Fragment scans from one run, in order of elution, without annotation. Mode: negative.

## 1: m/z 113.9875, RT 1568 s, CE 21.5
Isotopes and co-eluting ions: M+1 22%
msms = {57.033: 4, 59.049: 5, 68.994: 100, 69.998: 84, 97.929: 6, 113.988: 22}

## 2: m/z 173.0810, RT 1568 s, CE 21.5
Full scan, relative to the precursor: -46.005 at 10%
msms = {51.944: 5, 59.012: 11, 66.974: 5, 69.908: 56, 96.127: 6, 111.080: 53, 127.111: 5, 129.878: 20, 145.986: 5, 156.892: 7, 173.081: 100}

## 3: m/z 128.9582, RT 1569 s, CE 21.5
msms = {85.028: 100, 117.033: 40}

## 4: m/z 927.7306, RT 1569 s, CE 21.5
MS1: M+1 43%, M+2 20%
msms = {66.260: 16, 71.068: 100, 83.752: 15, 97.321: 17, 124.808: 19, 142.268: 17, 272.725: 19, 554.913: 21}

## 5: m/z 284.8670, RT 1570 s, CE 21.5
msms = {72.016: 5, 112.984: 18, 158.889: 5, 166.947: 4, 252.877: 100, 284.867: 5}

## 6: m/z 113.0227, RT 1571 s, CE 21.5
msms = {68.994: 100}

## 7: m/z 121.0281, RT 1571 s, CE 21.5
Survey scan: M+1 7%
msms = {56.673: 3, 64.301: 3, 70.594: 13, 70.598: 6, 94.028: 4, 106.431: 3, 111.881: 3, 115.626: 3, 121.028: 100}

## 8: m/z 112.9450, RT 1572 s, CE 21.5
msms = {68.994: 100}

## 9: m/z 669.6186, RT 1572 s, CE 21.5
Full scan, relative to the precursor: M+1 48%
msms = {285.689: 1, 510.279: 1, 625.627: 6, 669.619: 100}

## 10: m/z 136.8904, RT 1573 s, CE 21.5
msms = {93.033: 8, 93.044: 7, 136.891: 100}

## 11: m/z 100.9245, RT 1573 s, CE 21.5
msms = {99.924: 34, 100.924: 43, 100.932: 100, 100.944: 30}

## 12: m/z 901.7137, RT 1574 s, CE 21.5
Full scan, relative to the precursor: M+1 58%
msms = {66.627: 21, 70.511: 22, 71.230: 100, 71.234: 62, 89.383: 20, 122.083: 22, 133.314: 25, 137.658: 21, 146.737: 20, 676.251: 23}

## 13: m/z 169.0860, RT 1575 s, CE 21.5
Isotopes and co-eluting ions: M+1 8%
msms = {71.049: 6, 83.012: 4, 83.048: 4, 90.887: 5, 96.113: 5, 125.060: 8, 125.096: 100, 131.977: 4, 150.818: 4, 169.086: 37}

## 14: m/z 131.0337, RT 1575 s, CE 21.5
msms = {85.064: 26, 87.044: 100, 99.924: 57, 113.925: 82, 131.033: 69}

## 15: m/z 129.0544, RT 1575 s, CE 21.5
msms = {55.673: 25, 57.446: 21, 58.681: 26, 67.294: 25, 70.666: 65, 70.670: 100, 74.004: 21, 85.028: 58, 99.362: 24, 104.760: 22, 107.527: 23}

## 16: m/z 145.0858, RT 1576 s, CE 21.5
msms = {83.049: 7, 99.080: 3, 99.924: 3, 100.932: 41, 101.059: 9, 101.932: 5, 115.919: 100, 116.919: 12, 116.927: 3, 145.086: 6}

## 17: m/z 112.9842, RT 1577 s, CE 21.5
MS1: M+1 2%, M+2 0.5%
msms = {68.994: 100, 112.984: 10}

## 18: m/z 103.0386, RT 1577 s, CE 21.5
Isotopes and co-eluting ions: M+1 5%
msms = {57.033: 100, 59.049: 35, 70.944: 50, 103.038: 27}

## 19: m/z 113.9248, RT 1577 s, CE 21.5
msms = {57.033: 2, 59.049: 3, 68.994: 100, 69.998: 87, 97.930: 3, 101.898: 2, 113.925: 34}

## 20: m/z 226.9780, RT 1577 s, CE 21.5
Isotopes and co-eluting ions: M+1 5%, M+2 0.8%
msms = {68.994: 8, 112.984: 100}

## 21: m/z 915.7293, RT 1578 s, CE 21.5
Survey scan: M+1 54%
msms = {227.139: 78, 308.371: 85, 378.814: 87, 384.412: 76, 461.428: 100, 686.128: 89, 705.218: 84}

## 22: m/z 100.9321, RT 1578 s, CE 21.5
msms = {70.942: 10, 100.932: 100}

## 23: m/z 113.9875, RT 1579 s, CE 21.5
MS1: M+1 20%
msms = {57.033: 2, 59.049: 5, 68.994: 100, 69.998: 89, 71.049: 10, 97.930: 4, 113.988: 18}

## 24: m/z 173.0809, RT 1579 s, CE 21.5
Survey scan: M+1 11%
msms = {59.012: 13, 72.047: 6, 111.080: 58, 129.877: 7, 135.862: 5, 173.081: 100}

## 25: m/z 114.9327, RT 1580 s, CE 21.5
msms = {59.012: 4, 68.994: 63, 97.930: 8, 99.924: 38, 114.933: 100}

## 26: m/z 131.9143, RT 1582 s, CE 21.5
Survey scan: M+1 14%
msms = {62.018: 3, 84.039: 3, 99.924: 13, 100.932: 7, 115.919: 100}

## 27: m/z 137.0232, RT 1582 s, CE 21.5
msms = {93.033: 100, 93.044: 44, 128.053: 22, 137.023: 99}

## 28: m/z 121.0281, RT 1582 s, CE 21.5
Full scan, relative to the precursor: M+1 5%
msms = {51.518: 2, 55.853: 2, 70.754: 16, 108.813: 3, 121.028: 100}

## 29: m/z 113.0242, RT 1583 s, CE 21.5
msms = {68.994: 100}

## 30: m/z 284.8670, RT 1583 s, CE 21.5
msms = {71.033: 20, 112.984: 21, 133.949: 4, 153.985: 4, 158.889: 9, 252.877: 100}

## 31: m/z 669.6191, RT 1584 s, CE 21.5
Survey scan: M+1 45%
msms = {278.866: 2, 497.892: 2, 625.630: 7, 669.619: 100}

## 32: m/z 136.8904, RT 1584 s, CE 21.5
msms = {66.931: 4, 93.033: 13, 93.044: 7, 136.890: 100}

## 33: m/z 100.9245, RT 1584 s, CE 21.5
msms = {70.961: 16, 70.965: 6, 70.969: 3, 100.924: 100}

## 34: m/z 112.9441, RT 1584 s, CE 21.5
msms = {68.994: 100}

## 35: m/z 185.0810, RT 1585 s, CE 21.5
msms = {125.095: 9, 138.889: 14, 139.888: 7, 140.899: 54, 141.091: 51, 156.894: 100, 162.080: 6, 185.081: 27}

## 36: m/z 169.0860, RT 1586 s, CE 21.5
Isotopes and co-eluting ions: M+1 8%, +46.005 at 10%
msms = {67.947: 4, 67.950: 4, 71.049: 7, 109.904: 4, 125.060: 6, 125.096: 100, 169.086: 35}

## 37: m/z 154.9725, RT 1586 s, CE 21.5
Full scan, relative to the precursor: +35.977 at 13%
msms = {58.990: 11, 60.986: 25, 68.994: 16, 70.926: 5, 112.984: 100, 154.973: 2}

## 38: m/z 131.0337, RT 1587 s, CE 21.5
msms = {52.990: 18, 85.064: 38, 87.044: 92, 91.037: 20, 99.924: 22, 113.925: 100, 131.034: 51}

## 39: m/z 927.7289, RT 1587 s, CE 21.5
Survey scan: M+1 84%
msms = {67.209: 38, 71.225: 77, 71.230: 100, 71.233: 80, 118.777: 38, 119.758: 39, 122.524: 46, 164.346: 40, 259.891: 41, 450.351: 49, 605.016: 46}

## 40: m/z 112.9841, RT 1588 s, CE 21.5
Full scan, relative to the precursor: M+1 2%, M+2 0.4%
msms = {68.994: 100, 112.984: 10}

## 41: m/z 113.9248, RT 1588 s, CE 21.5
msms = {57.033: 4, 59.048: 4, 68.994: 100, 69.998: 95, 70.004: 37, 87.965: 3, 97.930: 6, 113.925: 38}

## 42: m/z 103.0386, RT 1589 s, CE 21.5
msms = {57.033: 100, 59.049: 24, 61.987: 35, 103.038: 32}

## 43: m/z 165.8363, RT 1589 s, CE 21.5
msms = {52.281: 2, 52.694: 2, 70.493: 18, 70.498: 6, 72.433: 3, 95.966: 2, 113.165: 2, 114.476: 3, 165.836: 100}

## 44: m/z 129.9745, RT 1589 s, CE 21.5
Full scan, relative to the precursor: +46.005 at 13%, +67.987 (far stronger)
msms = {61.987: 100, 87.044: 28, 113.925: 48}

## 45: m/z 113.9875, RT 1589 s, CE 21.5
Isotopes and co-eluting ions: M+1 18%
msms = {68.994: 100, 69.998: 91, 97.930: 7, 106.998: 3, 113.988: 13}

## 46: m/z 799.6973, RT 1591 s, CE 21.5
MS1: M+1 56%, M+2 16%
msms = {70.631: 5, 70.635: 3, 72.855: 1, 83.138: 1, 88.858: 5, 135.799: 1, 379.394: 1, 755.703: 3, 799.697: 100}

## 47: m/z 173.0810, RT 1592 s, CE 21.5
msms = {59.012: 8, 76.957: 6, 111.080: 48, 112.984: 13, 129.878: 60, 132.909: 4, 156.894: 5, 173.081: 100}

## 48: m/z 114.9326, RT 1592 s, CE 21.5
msms = {52.934: 5, 68.994: 61, 71.049: 5, 97.930: 11, 99.924: 41, 114.933: 100}

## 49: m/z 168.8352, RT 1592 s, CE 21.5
msms = {71.049: 5, 71.079: 8, 71.083: 17, 125.096: 87, 168.835: 100}

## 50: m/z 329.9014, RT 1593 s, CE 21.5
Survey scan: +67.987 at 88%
msms = {50.019: 9, 70.087: 24, 70.091: 100, 112.984: 13, 149.936: 31, 177.977: 11, 193.926: 81, 217.923: 13, 235.123: 11, 261.915: 15, 275.042: 13, 285.911: 34}

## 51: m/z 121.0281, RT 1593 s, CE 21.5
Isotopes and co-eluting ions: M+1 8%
msms = {52.136: 3, 57.029: 3, 68.175: 3, 70.631: 8, 70.635: 15, 81.643: 3, 87.773: 4, 121.028: 100}

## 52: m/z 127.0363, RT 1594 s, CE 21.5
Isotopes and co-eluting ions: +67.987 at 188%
msms = {51.384: 16, 70.595: 100, 72.544: 18, 83.049: 33, 84.294: 15}

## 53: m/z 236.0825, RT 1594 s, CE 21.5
msms = {64.091: 13, 91.930: 27, 100.945: 15, 103.919: 48, 145.929: 13, 160.887: 14, 161.893: 12, 163.811: 12, 174.008: 19, 176.024: 84, 178.040: 100, 203.940: 23, 204.940: 28, 236.082: 20}

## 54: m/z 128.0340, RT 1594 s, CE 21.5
msms = {64.951: 14, 74.913: 13, 99.957: 12, 128.034: 100}

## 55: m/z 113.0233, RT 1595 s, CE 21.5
msms = {68.994: 100}

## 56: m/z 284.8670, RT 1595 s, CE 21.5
msms = {112.984: 14, 158.890: 9, 252.877: 100}

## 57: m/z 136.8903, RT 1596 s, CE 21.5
msms = {69.899: 4, 93.033: 13, 93.044: 5, 136.890: 100}

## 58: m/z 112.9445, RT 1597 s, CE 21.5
msms = {68.994: 100}

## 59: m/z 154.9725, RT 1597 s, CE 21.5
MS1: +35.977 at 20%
msms = {58.990: 11, 60.986: 30, 68.994: 18, 87.007: 5, 111.043: 8, 111.080: 14, 112.984: 100, 122.108: 6}

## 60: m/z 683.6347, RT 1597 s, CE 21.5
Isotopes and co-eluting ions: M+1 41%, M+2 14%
msms = {70.920: 5, 75.957: 1, 75.961: 6, 126.897: 1, 185.801: 1, 352.394: 1, 388.062: 1, 639.645: 5, 667.381: 1, 683.635: 100}

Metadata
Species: Solanum lycopersicum
MS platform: Thermo Q Exactive Plus Orbitrap
Study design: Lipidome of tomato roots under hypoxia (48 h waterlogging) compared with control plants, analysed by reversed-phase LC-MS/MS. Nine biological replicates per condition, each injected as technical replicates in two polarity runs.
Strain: Moneymaker
Extract: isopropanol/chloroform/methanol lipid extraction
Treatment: hypoxia (48 h waterlogging)
Method: C30 reversed phase, negative mode
Material: roots
Study: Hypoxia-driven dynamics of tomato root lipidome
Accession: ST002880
